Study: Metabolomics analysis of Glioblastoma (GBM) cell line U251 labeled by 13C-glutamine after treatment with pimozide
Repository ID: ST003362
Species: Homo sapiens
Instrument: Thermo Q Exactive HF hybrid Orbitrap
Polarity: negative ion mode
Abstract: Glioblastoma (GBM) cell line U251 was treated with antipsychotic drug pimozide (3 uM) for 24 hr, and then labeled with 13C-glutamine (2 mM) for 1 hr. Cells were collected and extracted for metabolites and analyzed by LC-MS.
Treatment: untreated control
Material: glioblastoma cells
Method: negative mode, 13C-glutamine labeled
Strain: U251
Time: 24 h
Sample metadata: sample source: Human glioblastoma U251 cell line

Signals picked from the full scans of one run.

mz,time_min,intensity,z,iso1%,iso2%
257.819,6.30,1.9e7,-,-,-
259.815,6.30,6.6e6,-,-,-
245.043,6.35,1.8e6,-,-,-
204.043,6.36,6.3e6,-,-,-
206.040,6.36,2.0e6,1,6,-
168.066,6.37,2.3e7,1,9,1
150.056,6.37,2.4e6,-,-,-
155.866,6.37,3.8e6,-,-,-
338.943,6.38,2.1e6,-,-,-
260.965,6.38,1.0e7,-,-,-
224.989,6.38,7.8e6,-,-,-
302.966,6.38,7.1e6,1,17,26
215.032,6.38,6.9e6,1,7,31
226.985,6.38,6.4e6,-,-,-
288.908,6.38,2.5e6,-,-,-
116.072,6.38,1.8e6,-,-,-
153.868,6.38,5.9e6,-,-,-
194.906,6.39,2.0e6,-,-,-
286.911,6.39,3.3e6,-,-,-
209.934,6.39,2.8e6,-,-,-
208.934,6.40,2.8e7,-,-,-
210.931,6.40,1.5e7,-,-,-
212.927,6.40,2.3e6,-,-,-
256.059,6.42,1.0e7,1,9,31
262.962,6.42,4.6e6,-,-,-
191.020,6.42,2.6e6,-,-,-
160.842,6.44,6.9e7,-,-,-
162.839,6.44,6.3e7,-,-,-
164.836,6.44,2.0e7,-,-,-
134.895,6.44,1.7e7,-,-,-
166.833,6.44,2.2e6,-,-,-
136.892,6.44,5.8e6,-,-,-
135.895,6.44,1.9e6,-,-,-
192.033,6.44,1.5e7,1,7,5
158.847,6.45,4.1e6,-,-,-
218.067,6.47,1.6e7,1,9,1
188.056,6.47,7.6e6,1,8,-
172.958,6.47,1.7e6,-,-,-
182.988,6.48,1.7e6,1,4,-
217.048,6.51,3.1e6,-,-,-
174.041,6.54,3.9e6,-,-,-
128.959,6.57,2.4e6,-,-,-
120.928,6.57,3.2e6,-,-,-
332.696,6.57,1.9e7,-,-,-
260.761,6.57,9.6e6,-,-,-
408.626,6.57,8.1e6,-,-,-
406.629,6.57,8.1e6,-,-,-
336.691,6.57,7.0e6,-,-,-
482.558,6.57,6.3e6,-,-,-
480.561,6.57,5.3e6,-,-,-
410.623,6.57,4.8e6,-,-,-
484.555,6.57,4.5e6,-,-,-
556.491,6.57,3.5e6,-,-,-
558.489,6.57,3.1e6,-,-,-
554.494,6.57,2.7e6,-,-,-
486.553,6.57,2.0e6,-,-,-
478.564,6.57,1.9e6,-,-,-
338.688,6.57,1.8e6,-,-,-
412.621,6.57,1.8e6,-,-,-
630.424,6.57,1.8e6,-,-,-
334.694,6.57,1.5e7,-,-,-
404.632,6.57,3.4e6,-,-,-
262.758,6.57,3.1e6,-,-,-
560.486,6.57,1.8e6,-,-,-
108.902,6.58,1.5e8,-,-,-
110.899,6.58,1.2e8,-,-,-
112.896,6.58,2.4e7,-,-,-
184.832,6.58,1.7e7,-,-,-
258.764,6.58,1.6e7,-,-,-
182.834,6.58,1.5e7,-,-,-
256.767,6.58,1.0e7,-,-,-
330.699,6.58,1.0e7,-,-,-
118.931,6.58,8.0e6,-,-,-
186.829,6.58,6.7e6,-,-,-
316.722,6.59,2.5e6,-,-,-
318.720,6.59,1.8e6,-,-,-
168.858,6.60,2.2e6,-,-,-
166.860,6.60,2.0e6,-,-,-
152.884,6.62,5.5e6,-,-,-
150.887,6.62,5.4e6,-,-,-
154.881,6.62,1.8e6,-,-,-
92.928,6.62,8.7e7,-,-,-
94.925,6.62,6.1e7,-,-,-
96.922,6.62,1.1e7,-,-,-
80.975,6.62,2.9e6,-,-,-
61.988,6.65,6.8e6,-,-,-
172.958,6.65,1.8e6,-,-,-
160.842,6.65,5.5e7,-,-,-
162.839,6.65,5.1e7,1,2,32
158.847,6.65,3.3e6,-,-,-
209.934,6.65,2.0e6,-,-,-
166.833,6.65,1.8e6,1,15,-
174.041,6.65,4.3e7,1,6,1
208.934,6.65,2.1e7,-,-,-
215.032,6.65,1.8e7,1,6,33
134.895,6.65,1.2e7,-,-,-
210.931,6.65,1.0e7,-,-,-
152.996,6.65,5.3e6,1,3,-
192.034,6.65,4.1e6,1,8,5
136.892,6.65,4.1e6,-,-,-
